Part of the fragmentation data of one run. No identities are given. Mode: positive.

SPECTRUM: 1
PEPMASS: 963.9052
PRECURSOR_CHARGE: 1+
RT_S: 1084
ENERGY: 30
#            Product m/z  Intensity
--------------------------------------
1            381.3836     999
2            645.6265     633
3            302.7974     490
4            364.3565     309
5            100.1124     280
6            702.2415     165
7            609.9346     143
8            416.3243     133
9            390.9359     129
10           859.1702     128
11           495.8535     121
12           102.8599     118
13           291.8606     113
14           98.9195      112
15           741.4390     112
16           85.8920      111
17           652.4778     110
18           546.7784     107

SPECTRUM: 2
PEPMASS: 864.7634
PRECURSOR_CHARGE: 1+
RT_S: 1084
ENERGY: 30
#            Product m/z  Intensity
--------------------------------------
1            302.7886     999
2            702.2709     407
3            771.6490     256
4            302.8061     253
5            291.8012     237
6            258.9467     228
7            388.3754     224
8            729.9556     215
9            62.9400      211

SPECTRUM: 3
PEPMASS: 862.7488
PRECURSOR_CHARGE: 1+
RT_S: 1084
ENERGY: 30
#            Product m/z  Intensity
--------------------------------------
1            302.7911     999
2            545.3383     547
3            287.1116     505
4            493.1272     483
5            465.2814     478

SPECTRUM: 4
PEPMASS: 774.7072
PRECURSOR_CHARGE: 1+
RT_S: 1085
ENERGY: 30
#            Product m/z  Intensity
--------------------------------------
1            74.0969      999
2            213.2641     410
3            384.3248     289
4            302.7923     113
5            401.3506     94
6            62.0083      82
7            522.2317     77
8            572.9474     76
9            348.2992     71
10           162.0605     69
11           312.3304     66

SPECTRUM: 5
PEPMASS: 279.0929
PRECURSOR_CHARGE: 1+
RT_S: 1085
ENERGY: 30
#            Product m/z  Intensity
--------------------------------------
1            279.0927     999
2            213.2051     240
3            149.0231     197
4            93.9730      49
5            117.9803     48
6            91.9869      44
7            124.1259     44
8            136.1750     39

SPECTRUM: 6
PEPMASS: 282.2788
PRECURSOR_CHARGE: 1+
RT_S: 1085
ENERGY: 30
#            Product m/z  Intensity
--------------------------------------
1            282.2784     999
2            145.8482     246
3            200.0593     218
4            215.9397     216

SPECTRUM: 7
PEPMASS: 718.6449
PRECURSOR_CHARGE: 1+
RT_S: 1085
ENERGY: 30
#            Product m/z  Intensity
--------------------------------------
1            215.0985     999
2            384.3243     436
3            167.9351     381
4            381.7910     368
5            215.0878     343
6            424.1799     333
7            92.0072      328
8            57.0073      322
9            211.7943     311
10           336.9042     310
11           652.6564     308
12           50.9297      295
13           160.8830     292
14           156.8384     284
15           90.0932      284
16           196.8089     280
17           247.2091     272

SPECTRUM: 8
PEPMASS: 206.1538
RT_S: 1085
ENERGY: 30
#            Product m/z  Intensity
--------------------------------------
1            206.1537     999
2            73.0290      79
3            160.0969     70
4            188.1065     68
5            129.1189     57

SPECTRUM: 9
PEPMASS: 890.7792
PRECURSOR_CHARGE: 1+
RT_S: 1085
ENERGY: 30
#            Product m/z  Intensity
--------------------------------------
1            210.7879     999
2            302.7855     220
3            210.7776     191
4            500.3162     100
5            62.0808      100
6            746.9332     96
7            497.7449     92
8            468.7820     91
9            72.9195      89
10           102.9731     87
11           232.9159     86
12           379.4137     84
13           203.0204     80
14           124.0700     76

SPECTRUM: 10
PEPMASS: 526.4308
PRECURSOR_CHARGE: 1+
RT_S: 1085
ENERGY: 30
#            Product m/z  Intensity
--------------------------------------
1            89.0601      999
2            302.7850     884
3            133.0857     773
4            64.0355      214
5            84.8761      214
6            305.7704     203
7            229.9402     198
8            371.2298     194
9            147.8107     192
10           272.3127     184
11           107.0893     173
12           55.9280      172
13           187.9319     164

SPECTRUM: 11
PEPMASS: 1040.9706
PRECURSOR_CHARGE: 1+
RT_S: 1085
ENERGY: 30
#            Product m/z  Intensity
--------------------------------------
1            384.3251     999
2            74.0969      679
3            302.7952     408
4            628.3979     259
5            520.5434     257
6            103.9524     255
7            310.2480     247
8            422.2716     238
9            182.8903     235
10           193.0537     234

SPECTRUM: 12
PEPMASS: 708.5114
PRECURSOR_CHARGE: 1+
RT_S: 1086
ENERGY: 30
#            Product m/z  Intensity
--------------------------------------
1            495.2651     999
2            551.3268     713
3            231.8856     210
4            607.3919     210
5            540.1956     199
6            192.8798     192
7            212.1056     174
8            302.3661     174
9            234.2048     173
10           54.0741      172

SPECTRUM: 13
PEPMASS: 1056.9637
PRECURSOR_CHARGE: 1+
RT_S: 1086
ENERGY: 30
#            Product m/z  Intensity
--------------------------------------
1            74.0969      999
2            302.7838     953
3            384.3254     776
4            302.8045     633
5            858.4443     415
6            319.2702     412
7            650.3755     406
8            488.0976     404
9            552.6907     385
10           586.4248     369
11           761.6674     368
12           85.8777      353
13           96.9358      352
14           109.9709     349
15           153.8338     344
16           686.2985     340
17           431.2356     330
18           112.0220     313

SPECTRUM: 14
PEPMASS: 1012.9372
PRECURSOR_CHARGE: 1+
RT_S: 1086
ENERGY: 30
#            Product m/z  Intensity
--------------------------------------
1            384.3256     999
2            401.3508     374
3            302.7977     248
4            386.3405     212
5            572.8975     139
6            871.8736     125
7            675.2341     107
8            182.8394     103
9            682.8040     100
10           447.3529     99
11           662.3673     98
12           578.8394     98
13           307.2292     96
14           457.1402     96
15           210.8264     93
16           476.9008     91
17           691.1502     90
18           89.0591      88

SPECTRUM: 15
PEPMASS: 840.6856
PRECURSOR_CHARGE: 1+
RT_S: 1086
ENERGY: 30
#            Product m/z  Intensity
--------------------------------------
1            302.7854     999
2            705.1727     475
3            240.8145     245
4            523.4784     238
5            752.2968     232
6            565.4839     232
7            198.9005     230
8            163.9692     226
9            104.0675     220
10           255.8599     205
11           78.8839      195

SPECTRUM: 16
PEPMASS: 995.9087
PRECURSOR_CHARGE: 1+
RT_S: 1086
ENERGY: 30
#            Product m/z  Intensity
--------------------------------------
1            384.3253     999
2            302.7937     515
3            702.3888     264
4            401.3524     253
5            131.0856     146
6            349.7595     132
7            181.7919     130
8            918.2080     128
9            395.2615     120
10           422.8452     114
11           193.8454     111
12           357.0532     106
13           228.9702     104

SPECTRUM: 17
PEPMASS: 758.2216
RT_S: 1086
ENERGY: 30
#            Product m/z  Intensity
--------------------------------------
1            74.0969      999
2            184.0727     557
3            302.7963     275
4            299.0611     194
5            529.1657     189
6            691.5824     182
7            628.7001     182
8            200.9090     171
9            198.1724     164
10           363.4318     159
11           312.0634     149
12           274.2526     148
13           353.7614     145

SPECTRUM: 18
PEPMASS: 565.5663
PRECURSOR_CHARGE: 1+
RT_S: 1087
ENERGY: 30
#            Product m/z  Intensity
--------------------------------------
1            310.3101     999
2            282.2784     954
3            302.7956     449
4            309.3261     255
5            494.3110     209
6            154.1819     181
7            243.0089     166
8            73.0242      158
9            299.3048     153
10           155.0134     148
11           56.0612      145
12           124.9044     145
13           206.0628     144
14           272.7008     133

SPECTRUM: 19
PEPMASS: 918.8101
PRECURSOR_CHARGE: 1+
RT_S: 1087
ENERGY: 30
#            Product m/z  Intensity
--------------------------------------
1            302.7939     999
2            805.1454     583
3            349.2019     576
4            117.0584     559
5            787.6520     538
6            217.9201     532
7            263.8602     509
8            102.8707     508
9            593.8460     457
10           406.9874     453
11           234.1651     425
12           267.1259     418

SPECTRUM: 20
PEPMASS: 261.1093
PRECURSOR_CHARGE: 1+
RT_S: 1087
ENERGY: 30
#            Product m/z  Intensity
--------------------------------------
1            261.1094     999
2            62.0250      213
3            167.9906     199
4            87.1161      199
5            81.9002      191
6            159.8090     168

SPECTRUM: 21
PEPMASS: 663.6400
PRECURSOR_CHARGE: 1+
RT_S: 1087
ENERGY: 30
#            Product m/z  Intensity
--------------------------------------
1            381.3833     999
2            495.2643     520
3            100.1123     291
4            364.3569     206
5            302.7914     162
6            645.6283     107
7            551.3246     103
8            62.0181      98
9            439.2014     95
10           552.6798     88
11           66.9246      84
12           434.3494     83
13           444.0676     82
14           255.1176     80
15           242.1935     80
16           93.9020      76
17           228.8268     74

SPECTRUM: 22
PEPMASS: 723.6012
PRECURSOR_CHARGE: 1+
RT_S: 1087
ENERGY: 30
#            Product m/z  Intensity
--------------------------------------
1            723.5993     999
2            495.2637     124
3            302.7847     92
4            551.3263     45
5            701.6500     44
6            357.1159     42
7            641.5621     42
8            394.0308     41
9            52.9310      38
10           528.0068     37
11           651.2591     36
12           60.0088      36
13           316.1797     34
14           169.9486     34

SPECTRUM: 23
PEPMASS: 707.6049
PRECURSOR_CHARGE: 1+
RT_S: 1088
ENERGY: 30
#            Product m/z  Intensity
--------------------------------------
1            707.6021     999
2            302.7999     482
3            703.6059     256
4            302.7789     245
5            686.9529     150
6            222.8983     149
7            701.0450     142
8            304.8143     141
9            553.4857     135
10           542.5940     131
11           430.1740     131
12           653.2115     127
13           186.7877     119
14           81.1013      116
15           125.9931     112
16           266.2819     112

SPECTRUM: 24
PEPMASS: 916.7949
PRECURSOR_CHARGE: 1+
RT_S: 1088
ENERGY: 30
#            Product m/z  Intensity
--------------------------------------
1            302.7831     999
2            702.3223     603
3            302.8041     572
4            663.6707     324
5            162.9191     322
6            455.4863     320
7            408.8404     306
8            102.0290     300
9            316.0970     281

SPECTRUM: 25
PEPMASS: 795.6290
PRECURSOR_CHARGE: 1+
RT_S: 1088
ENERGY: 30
#            Product m/z  Intensity
--------------------------------------
1            302.7965     999
2            197.0806     973
3            704.4133     336
4            235.8678     260
5            241.0555     238
6            597.3496     220
7            366.0207     216
8            209.9602     208
9            501.4746     201
10           64.9310      200
11           220.1714     199
12           208.7920     184
13           240.2149     183
14           141.9362     177

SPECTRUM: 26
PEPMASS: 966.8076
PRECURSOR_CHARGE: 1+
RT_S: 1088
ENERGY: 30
#            Product m/z  Intensity
--------------------------------------
1            384.3255     999
2            302.7907     864
3            568.3531     614
4            817.3537     595
5            703.3683     531
6            515.7650     496

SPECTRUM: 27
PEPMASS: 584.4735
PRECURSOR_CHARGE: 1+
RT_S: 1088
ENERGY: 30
#            Product m/z  Intensity
--------------------------------------
1            89.0600      999
2            302.7963     857
3            133.0855     773
4            255.1435     259
5            158.8313     248
6            82.9159      247
7            61.9376      237
8            386.2907     223
9            126.0705     215
10           193.0854     213
11           75.8937      203

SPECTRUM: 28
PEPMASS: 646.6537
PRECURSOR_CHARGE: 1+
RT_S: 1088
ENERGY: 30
#            Product m/z  Intensity
--------------------------------------
1            278.2838     999
2            382.3854     739
3            381.3826     660
4            264.2681     577
5            100.1123     353
6            365.3591     229
7            488.9825     148
8            296.2944     140
9            567.2047     131
10           266.2823     127
11           146.8708     127
12           120.9609     125
13           89.8660      112

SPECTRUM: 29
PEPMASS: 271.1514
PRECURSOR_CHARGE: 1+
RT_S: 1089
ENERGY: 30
#            Product m/z  Intensity
--------------------------------------
1            271.1512     999
2            61.9915      101
3            253.1574     96
4            160.9442     86
5            87.9613      74

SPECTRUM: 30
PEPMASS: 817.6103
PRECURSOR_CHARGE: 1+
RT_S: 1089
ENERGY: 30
#            Product m/z  Intensity
--------------------------------------
1            184.0730     999
2            302.7924     196
3            185.0765     125
4            234.1842     113
5            355.2531     104
6            179.0164     101
7            377.8380     100
8            61.8979      94
9            431.2849     93
10           348.9043     89
11           399.3435     84

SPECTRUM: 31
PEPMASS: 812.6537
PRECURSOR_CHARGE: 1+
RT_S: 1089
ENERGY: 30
#            Product m/z  Intensity
--------------------------------------
1            197.0806     999
2            302.7862     918
3            95.0857      385
4            702.0554     313
5            122.1214     270
6            195.1003     211

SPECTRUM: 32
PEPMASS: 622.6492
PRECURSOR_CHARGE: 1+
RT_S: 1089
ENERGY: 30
#            Product m/z  Intensity
--------------------------------------
1            268.2994     999
2            354.3717     571
3            302.7912     361
4            575.9282     189
5            387.7129     169
6            418.0281     159
7            54.0076      158
8            213.0009     157
9            96.8765      153

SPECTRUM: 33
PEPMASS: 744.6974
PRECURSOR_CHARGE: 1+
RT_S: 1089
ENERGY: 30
#            Product m/z  Intensity
--------------------------------------
1            211.9709     999
2            384.3254     433
3            386.3412     262
4            302.7897     261
5            599.4841     172
6            335.9529     164
7            131.8901     162
8            77.9368      160
9            275.1462     153
10           118.1128     152
11           361.6604     151
12           329.1552     150
13           645.3061     142
14           267.1700     139

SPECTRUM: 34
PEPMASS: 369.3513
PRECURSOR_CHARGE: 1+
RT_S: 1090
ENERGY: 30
#            Product m/z  Intensity
--------------------------------------
1            302.8000     999
2            302.7793     653
3            369.3495     508
4            170.8414     372
5            133.1015     338
6            161.1325     332
7            82.9296      306
8            297.2312     282
9            212.0547     266
10           77.9427      263

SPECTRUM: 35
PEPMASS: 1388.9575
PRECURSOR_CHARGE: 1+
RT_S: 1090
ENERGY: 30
#            Product m/z  Intensity
--------------------------------------
1            302.7871     999
2            573.4844     472
3            547.4691     348
4            302.8057     343
5            702.3307     271
6            781.4875     261
7            856.8010     253
8            446.9930     251
9            1106.2142    242
10           589.1447     235
11           252.2278     208
12           106.0890     195
13           281.8820     194

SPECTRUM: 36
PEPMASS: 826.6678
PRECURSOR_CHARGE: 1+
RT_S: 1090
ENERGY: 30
#            Product m/z  Intensity
--------------------------------------
1            302.7923     999
2            701.9636     344
3            197.0807     302
4            642.9291     301
5            112.0081     231
6            358.7984     222

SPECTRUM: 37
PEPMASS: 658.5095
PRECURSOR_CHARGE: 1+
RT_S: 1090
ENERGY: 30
#            Product m/z  Intensity
--------------------------------------
1            89.0599      999
2            133.0856     763
3            302.7814     590
4            302.8019     459
5            358.3090     368
6            262.2527     335
7            359.3117     332
8            563.3754     287
9            294.9105     280
10           116.0577     265
11           241.2777     260
12           81.9315      240

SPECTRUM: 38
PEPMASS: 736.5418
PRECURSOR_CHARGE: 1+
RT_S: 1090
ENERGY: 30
#            Product m/z  Intensity
--------------------------------------
1            74.0970      999
2            302.7854     638
3            701.9477     256
4            534.8428     215
5            105.9592     204
6            709.3434     203
7            130.9920     188
8            154.1001     182
9            187.8950     181
10           148.1460     180
11           248.1767     177
12           83.8752      174
13           120.0582     173
14           214.9469     170
15           324.9507     170
16           136.1288     155
17           67.8857      150

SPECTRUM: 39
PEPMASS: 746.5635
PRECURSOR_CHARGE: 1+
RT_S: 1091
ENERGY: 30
#            Product m/z  Intensity
--------------------------------------
1            384.3252     999
2            401.3517     293
3            355.2986     124
4            184.0732     56
5            385.3285     53
6            105.0699     52
7            89.0600      48
8            133.0857     45
9            302.7880     44
10           367.2984     41

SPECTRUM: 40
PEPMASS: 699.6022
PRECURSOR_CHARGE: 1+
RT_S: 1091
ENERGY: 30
#            Product m/z  Intensity
--------------------------------------
1            384.3263     999
2            302.8013     664
3            302.7815     638
4            105.0701     548
5            584.7908     352
6            591.4528     342
7            379.0646     338
8            497.5780     323
9            469.5390     322
10           420.7862     317
11           515.8593     294
12           642.2892     294
13           121.1516     291
14           616.3610     289

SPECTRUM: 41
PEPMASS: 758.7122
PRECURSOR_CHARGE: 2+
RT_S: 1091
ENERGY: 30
#            Product m/z  Intensity
--------------------------------------
1            302.7988     999
2            184.0731     993
3            299.0609     472
4            167.0551     424
5            384.3252     362
6            386.3414     329
7            302.7780     318
8            712.1259     305
9            414.3715     286
10           949.6512     223
11           359.0260     220
12           401.3510     212
13           1185.4412    208
14           316.0656     205
15           946.1097     197
16           1134.0049    196
17           333.1434     195
18           1483.1902    194

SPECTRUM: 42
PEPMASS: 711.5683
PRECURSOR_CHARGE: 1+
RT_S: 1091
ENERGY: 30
#            Product m/z  Intensity
--------------------------------------
1            343.2240     999
2            711.5637     494
3            325.2116     460
4            302.7991     395
5            327.0065     386
6            302.7837     370
7            172.2246     362
8            126.9648     350
9            682.3083     345
10           520.2399     338
11           663.2000     330
12           457.8540     328
13           188.2383     322
14           72.0612      293
15           204.1638     265
16           212.9660     262
17           210.9285     256

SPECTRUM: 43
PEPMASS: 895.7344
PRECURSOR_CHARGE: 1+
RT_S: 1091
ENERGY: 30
#            Product m/z  Intensity
--------------------------------------
1            302.7938     999
2            895.7382     947
3            613.4780     712
4            800.9537     200
5            630.0551     190
6            748.4362     185
7            471.1880     185
8            277.8094     181
9            375.3413     166
10           235.7849     164
11           102.9347     147

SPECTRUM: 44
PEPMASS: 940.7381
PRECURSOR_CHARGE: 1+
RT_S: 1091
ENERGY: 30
#            Product m/z  Intensity
--------------------------------------
1            302.7842     999
2            701.8745     378
3            580.2131     377
4            800.2706     352
5            717.4500     327
6            184.0735     320
7            618.2139     308
8            257.1682     304
9            664.2010     293
10           109.9792     275

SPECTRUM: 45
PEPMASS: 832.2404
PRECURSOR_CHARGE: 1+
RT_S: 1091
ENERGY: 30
#            Product m/z  Intensity
--------------------------------------
1            302.7874     999
2            184.0727     524
3            703.2202     399
4            355.0692     322
5            299.0608     312
6            67.9856      228
7            234.9734     223
8            385.1135     210
9            86.0683      207
10           131.1184     204
11           159.8284     200
12           91.0576      199
13           180.7801     188
14           303.0820     176
15           336.0150     175

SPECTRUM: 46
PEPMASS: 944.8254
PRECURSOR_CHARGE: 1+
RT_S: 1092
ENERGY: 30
#            Product m/z  Intensity
--------------------------------------
1            302.7894     999
2            585.6106     317
3            572.5827     313
4            458.1178     298
5            302.7574     296
6            350.3436     291
7            512.9777     279
8            169.2042     245

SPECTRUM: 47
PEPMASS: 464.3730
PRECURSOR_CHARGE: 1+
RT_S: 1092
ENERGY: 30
#            Product m/z  Intensity
--------------------------------------
1            302.7926     999
2            428.1466     259
3            349.2638     256
4            69.9020      230
5            199.1001     222
6            151.8115     221
7            385.0233     217
8            159.8440     212
9            235.0446     207
10           289.7682     205
11           126.1184     191
12           50.9330      178

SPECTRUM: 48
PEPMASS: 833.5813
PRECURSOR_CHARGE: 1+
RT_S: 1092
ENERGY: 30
#            Product m/z  Intensity
--------------------------------------
1            302.7924     999
2            184.0732     425
3            816.4716     322
4            339.9388     297
5            213.8512     280
6            79.0436      262

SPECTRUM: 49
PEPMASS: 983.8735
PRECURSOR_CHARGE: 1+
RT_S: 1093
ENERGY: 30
#            Product m/z  Intensity
--------------------------------------
1            384.3252     999
2            401.3519     283
3            355.2986     95
4            302.7991     76
5            367.2977     69
6            384.3534     53
7            105.0699     42

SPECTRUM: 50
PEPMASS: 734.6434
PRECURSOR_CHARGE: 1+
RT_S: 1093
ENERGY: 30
#            Product m/z  Intensity
--------------------------------------
1            302.7856     999
2            184.0727     787
3            711.0214     376
4            302.8067     340
5            121.8760     175
6            455.8322     168
7            536.4586     166
8            475.1996     162
9            131.9675     148
10           155.1250     148

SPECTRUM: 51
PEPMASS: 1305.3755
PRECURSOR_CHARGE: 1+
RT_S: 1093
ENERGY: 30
#            Product m/z  Intensity
--------------------------------------
1            302.7966     999
2            1061.2385    319
3            1233.1293    269
4            1196.1472    241
5            1205.8209    229
6            553.2060     214
7            367.4082     176
8            116.0195     171

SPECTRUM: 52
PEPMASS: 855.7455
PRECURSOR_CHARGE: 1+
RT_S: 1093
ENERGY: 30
#            Product m/z  Intensity
--------------------------------------
1            302.7966     999
2            184.0731     486
3            60.0814      373
4            702.8481     279
5            340.9726     244
6            240.0156     227
7            517.3853     225
8            220.2543     218
9            89.0250      196

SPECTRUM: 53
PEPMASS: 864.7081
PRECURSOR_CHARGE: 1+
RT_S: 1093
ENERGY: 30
#            Product m/z  Intensity
--------------------------------------
1            95.0859      999
2            302.7893     861
3            577.5182     794
4            121.1013     775
5            67.0547      697
6            123.1167     613
7            155.8348     568
8            243.8763     562
9            93.0703      522
10           129.0392     501
11           120.1572     488
12           492.7462     485
13           373.7267     476
14           601.4629     465
15           123.0593     457
16           60.9780      383

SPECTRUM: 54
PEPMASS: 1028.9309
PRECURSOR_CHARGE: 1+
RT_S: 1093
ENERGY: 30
#            Product m/z  Intensity
--------------------------------------
1            384.3252     999
2            401.3517     389
3            302.7952     197
4            355.2987     91
5            702.8796     69
6            131.0854     49
7            839.6349     46
8            800.0154     41

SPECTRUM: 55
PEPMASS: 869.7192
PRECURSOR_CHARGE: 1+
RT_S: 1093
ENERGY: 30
#            Product m/z  Intensity
--------------------------------------
1            869.7171     999
2            293.2069     563
3            302.7875     501
4            587.4614     410
5            184.0732     388
6            74.0969      363
7            613.4794     306
8            599.5005     300
9            823.7321     259
10           778.4740     246
11           732.5112     243
12           468.8596     240
13           812.2274     226
14           78.9640      210
15           148.9734     199
16           67.9660      190

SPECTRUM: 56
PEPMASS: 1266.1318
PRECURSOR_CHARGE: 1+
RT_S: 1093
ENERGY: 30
#            Product m/z  Intensity
--------------------------------------
1            384.3257     999
2            302.7895     468
3            401.3524     458
4            367.2972     125
5            583.2961     107
6            788.2173     105
7            1074.2698    104
8            854.5264     103
9            175.9541     96
10           352.9346     93

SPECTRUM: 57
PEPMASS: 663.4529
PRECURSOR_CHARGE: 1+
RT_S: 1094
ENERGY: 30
#            Product m/z  Intensity
--------------------------------------
1            381.3832     999
2            495.2643     383
3            100.1122     367
4            302.7859     360
5            364.3568     247
6            551.3265     133
7            645.6216     105
8            450.1912     89
9            587.1580     89
10           440.7902     87
11           263.1204     84
12           276.1295     79
13           128.9479     77
14           350.7131     77
15           67.9684      72
16           55.0592      65

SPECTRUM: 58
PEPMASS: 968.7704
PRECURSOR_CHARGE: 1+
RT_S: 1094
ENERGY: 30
#            Product m/z  Intensity
--------------------------------------
1            384.3254     999
2            385.3282     733
3            302.7849     623
4            302.8047     407
5            767.1874     295
6            386.3391     264
7            387.3436     262
8            940.2628     247
9            298.7500     246
10           355.2980     227
11           543.0046     225
12           434.9289     224
13           780.9735     223
14           405.2389     222
15           263.8306     219
16           539.7642     219
17           201.9481     198

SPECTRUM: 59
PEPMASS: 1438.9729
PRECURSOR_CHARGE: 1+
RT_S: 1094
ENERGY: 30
#            Product m/z  Intensity
--------------------------------------
1            302.7836     999
2            302.8110     539
3            205.1478     315
4            1251.5255    310
5            1423.5959    302
6            860.7947     297
7            998.7318     295
8            1227.1425    281
9            307.7121     275
10           1261.4474    273
11           307.0610     265

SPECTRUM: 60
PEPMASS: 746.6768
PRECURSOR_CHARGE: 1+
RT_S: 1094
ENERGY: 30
#            Product m/z  Intensity
--------------------------------------
1            384.3251     999
2            401.3522     332
3            355.2994     127
4            302.7899     118
5            89.0601      65
6            131.0853     55
7            105.0700     49
8            703.6318     46
9            385.3291     44

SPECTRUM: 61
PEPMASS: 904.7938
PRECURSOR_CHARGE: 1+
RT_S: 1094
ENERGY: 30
#            Product m/z  Intensity
--------------------------------------
1            302.7973     999
2            710.9619     362
3            184.0733     309
4            710.8948     301
5            335.8015     179
6            461.8725     174
7            382.1396     173
8            175.2221     172
9            324.9508     165
10           245.0818     165
11           327.8356     163
12           182.9076     160
13           440.8802     157
14           539.5607     156

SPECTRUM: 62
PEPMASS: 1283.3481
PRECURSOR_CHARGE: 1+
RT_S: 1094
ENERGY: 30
#            Product m/z  Intensity
--------------------------------------
1            302.7820     999
2            301.0588     708
3            302.8019     694
4            384.3238     603
5            169.0522     567
6            1117.4501    547
7            361.0246     518
8            241.0922     489
9            691.2493     464
10           212.2402     434
11           334.4073     378
12           93.0687      357

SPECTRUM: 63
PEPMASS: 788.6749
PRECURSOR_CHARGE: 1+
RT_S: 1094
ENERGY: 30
#            Product m/z  Intensity
--------------------------------------
1            184.0727     999
2            302.7845     417
3            703.3928     211
4            541.0467     139
5            553.0665     122
6            184.8295     121
7            93.9091      120
8            454.4191     115
9            323.8551     115
10           69.0171      110
11           70.9598      104
12           174.8764     97

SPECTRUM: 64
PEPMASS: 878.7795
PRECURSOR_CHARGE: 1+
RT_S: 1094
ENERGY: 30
#            Product m/z  Intensity
--------------------------------------
1            302.7867     999
2            184.0732     923
3            860.6338     564
4            534.9206     545
5            154.8888     540
6            173.8332     519
7            493.1518     519
8            373.2156     514
9            302.8160     482
10           108.9659     472
11           389.1813     462
12           199.2534     461
13           169.9725     444

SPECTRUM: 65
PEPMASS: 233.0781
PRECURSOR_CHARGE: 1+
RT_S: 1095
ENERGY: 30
#            Product m/z  Intensity
--------------------------------------
1            233.0778     999
2            151.0751     165
3            220.7460     136
4            50.9785      136

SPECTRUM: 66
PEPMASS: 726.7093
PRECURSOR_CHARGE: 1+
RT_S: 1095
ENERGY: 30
#            Product m/z  Intensity
--------------------------------------
1            381.3842     999
2            302.7915     970
3            385.3281     829
4            384.3247     679
5            645.6249     554
6            364.3585     511
7            720.1451     417
8            396.0726     413
9            401.0527     411
10           441.4517     406
11           308.9992     394
12           51.9417      384
13           71.0095      363
14           100.1119     361
15           187.0100     358
16           116.9041     340

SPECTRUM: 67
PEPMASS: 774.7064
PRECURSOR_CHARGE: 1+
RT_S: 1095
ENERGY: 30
#            Product m/z  Intensity
--------------------------------------
1            74.0969      999
2            384.3251     248
3            213.2719     188
4            401.3518     133
5            213.2594     115
6            302.7960     97
7            184.0729     92
8            62.0083      77
9            529.0024     72
10           722.6011     66
11           307.6866     64
12           613.7328     63
13           147.9185     62
14           655.5124     60
15           54.0773      58
16           295.2132     57

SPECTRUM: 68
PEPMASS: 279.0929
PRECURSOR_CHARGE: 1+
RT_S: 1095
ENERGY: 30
#            Product m/z  Intensity
--------------------------------------
1            279.0928     999
2            149.0231     207
3            109.1015     51
4            160.0886     51
5            73.9904      46
6            59.0439      45
7            59.0499      42
8            188.1170     41
9            183.8640     39

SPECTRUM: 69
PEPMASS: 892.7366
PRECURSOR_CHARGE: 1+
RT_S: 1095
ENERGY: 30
#            Product m/z  Intensity
--------------------------------------
1            302.7896     999
2            364.6569     360
3            575.5012     360
4            62.0902      324
5            351.7090     306
6            105.9650     306
7            184.0731     303

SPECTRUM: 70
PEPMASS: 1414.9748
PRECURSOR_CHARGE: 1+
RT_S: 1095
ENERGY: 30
#            Product m/z  Intensity
--------------------------------------
1            302.7898     999
2            574.4893     299
3            573.4849     287
4            1102.3140    244
5            1048.1813    239
6            324.1111     238
7            631.7952     225
8            556.2941     223
9            467.9700     222
10           216.1926     210
11           796.6384     207
12           125.9078     197
13           481.0099     190
14           497.0305     182
15           278.9399     179

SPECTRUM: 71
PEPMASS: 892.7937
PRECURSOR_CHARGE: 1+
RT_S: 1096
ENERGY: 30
#            Product m/z  Intensity
--------------------------------------
1            302.7927     999
2            702.4117     357
3            766.5211     280
4            791.3505     236
5            159.8299     232
6            560.1144     229
7            103.9855     229
8            81.8699      201
9            103.0497     190
10           247.8069     186
11           123.1169     176

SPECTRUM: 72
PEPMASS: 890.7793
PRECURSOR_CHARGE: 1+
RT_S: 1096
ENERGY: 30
#            Product m/z  Intensity
--------------------------------------
1            211.8136     999
2            211.8008     518
3            95.0860      443
4            302.7968     396
5            590.2142     321
6            332.3568     260
7            540.6747     240
8            371.7421     234
9            283.7867     232
10           497.8717     229
11           425.6945     224
12           331.7986     224
13           385.7155     222
14           773.0461     221
15           562.6620     220
16           344.8222     216
17           467.2858     205
18           409.3963     204

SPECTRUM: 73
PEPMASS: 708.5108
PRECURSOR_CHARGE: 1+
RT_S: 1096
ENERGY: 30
#            Product m/z  Intensity
--------------------------------------
1            495.2650     999
2            551.3269     637
3            439.2019     256
4            51.9951      232
5            302.7955     224
6            526.4761     211
7            381.3790     187
8            108.9708     186
9            586.8248     179
10           600.2692     178
11           68.9244      178
12           188.0470     174
13           102.0508     169
14           213.8246     168

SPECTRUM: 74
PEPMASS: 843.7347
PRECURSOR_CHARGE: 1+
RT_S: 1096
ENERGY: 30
#            Product m/z  Intensity
--------------------------------------
1            184.0731     999
2            302.7818     174
3            302.8015     171
4            681.9708     103
5            647.6117     101
6            345.7543     96
7            293.7176     93
8            362.1972     86
9            420.0717     84
10           86.0969      83
11           256.3203     83
12           631.2404     83
13           425.4865     81

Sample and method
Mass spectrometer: Thermo Q Exactive HF-X Orbitrap
Run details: method: data-dependent MS2, positive mode; run type: pooled QC; material: Hep3B Cells; chromatography: Reversed phase; Thermo Accucore C30 (150 x 2.1mm,2.6um)
Dataset: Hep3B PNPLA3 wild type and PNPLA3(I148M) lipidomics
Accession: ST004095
